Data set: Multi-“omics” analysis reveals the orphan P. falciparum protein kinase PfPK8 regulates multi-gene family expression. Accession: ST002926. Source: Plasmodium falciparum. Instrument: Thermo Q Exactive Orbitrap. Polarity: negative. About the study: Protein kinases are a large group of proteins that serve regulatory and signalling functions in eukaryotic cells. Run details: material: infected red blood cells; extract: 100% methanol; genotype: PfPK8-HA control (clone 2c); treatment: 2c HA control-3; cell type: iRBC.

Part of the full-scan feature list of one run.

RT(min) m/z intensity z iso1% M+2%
26.18 218.950 9.9e4 - - -
26.18 91.022 8.6e4 - - -
26.19 696.775 5.1e5 - - -
26.19 683.440 4.9e5 - - -
26.19 334.853 4.6e5 - - -
26.19 643.797 3.6e5 - - -
26.19 855.725 3.6e5 - - -
26.19 124.972 3.5e5 - - -
26.19 826.730 3.4e5 - - -
26.19 789.403 3.4e5 - - -
26.19 102.990 3.2e5 - - -
26.19 739.260 2.9e5 - - -
26.19 315.401 2.4e5 - - -
26.19 242.947 1.3e5 - - -
26.19 103.412 1.1e5 - - -
26.21 294.916 4.8e5 - - -
26.21 983.671 4.7e5 - - -
26.21 1098.653 4.6e5 - - -
26.21 749.761 4.1e5 - - -
26.21 652.789 4.0e5 - - -
26.21 754.082 3.8e5 - - -
26.21 128.980 3.7e5 - - -
26.21 188.967 2.6e5 - - -
26.21 228.968 2.0e5 - - -
26.21 122.982 2.0e5 - - -
26.21 895.367 1.4e5 - - -
26.21 228.888 1.0e5 - - -
26.21 792.244 1.0e5 - - -
26.21 746.755 9.1e4 - - -
26.23 877.708 5.1e5 - - -
26.23 303.908 3.9e5 - - -
26.23 152.978 3.6e5 - - -
26.23 166.942 3.3e5 - - -
26.23 686.279 2.6e5 - - -
26.23 772.244 2.2e5 2 100 -
26.23 335.398 2.2e5 - - -
26.23 115.001 1.9e5 - - -
26.23 122.952 1.1e5 - - -
26.23 136.983 8.1e4 - - -
26.24 100.977 5.2e5 - - -
26.24 897.708 4.9e5 - - -
26.24 719.263 4.1e5 2 86 -
26.24 767.415 4.0e5 - - -
26.24 950.689 4.0e5 - - -
26.24 666.280 3.6e5 - - -
26.24 707.769 3.4e5 - - -
26.24 886.725 3.4e5 - - -
26.24 621.815 3.4e5 - - -
26.24 613.298 3.3e5 - - -
26.24 633.297 2.9e5 - - -
26.24 864.716 2.6e5 - - -
26.24 146.980 2.5e5 - - -
26.24 323.905 2.3e5 - - -
26.24 727.777 1.3e5 - - -
26.26 601.805 4.9e5 - - -
26.26 568.832 4.6e5 - - -
26.26 970.685 4.1e5 - - -
26.26 468.855 3.6e5 - - -
26.26 560.316 3.6e5 - - -
26.26 495.841 3.6e5 - - -
26.26 580.313 3.1e5 2 76 -
26.26 674.797 2.9e5 - - -
26.26 347.930 2.9e5 - - -
26.26 548.826 2.6e5 - - -
26.26 112.994 2.2e5 - - -
26.26 873.378 2.2e5 - - -
26.26 367.930 2.2e5 - - -
26.26 270.928 1.0e5 - - -
26.26 100.218 8.7e4 - - -
26.27 473.859 4.9e5 - - -
26.27 760.753 4.6e5 - - -
26.27 732.093 3.6e5 - - -
26.27 860.049 3.3e5 - - -
26.27 91.639 3.1e5 - - -
26.27 716.788 2.9e5 - - -
26.27 813.734 2.8e5 - - -
26.27 124.983 2.4e5 - - -
26.27 420.865 2.3e5 - - -
26.27 610.824 2.2e5 - - -
26.27 648.119 2.1e5 - - -
26.27 527.333 2.0e5 - - -
26.27 979.340 7.7e4 - - -
26.29 537.833 4.2e5 - - -
26.29 758.774 2.4e5 - - -
26.29 931.188 1.9e5 - - -
26.29 825.224 1.8e5 - - -
26.29 269.927 9.8e4 - - -
26.31 162.975 2.9e5 - - -
26.31 100.996 1.7e5 - - -
26.32 724.773 1.5e5 - - -
26.32 855.725 7.0e4 - - -
26.36 100.980 3.1e5 - - -
26.36 746.751 8.0e4 - - -
26.37 661.450 8.8e4 - - -
26.39 156.943 1.0e5 - - -
26.39 732.427 5.7e4 - - -
26.41 683.772 5.5e4 - - -
26.51 515.829 7.1e4 - - -
26.53 356.885 1.1e5 1 34 -
26.53 336.888 1.0e5 2 23 -
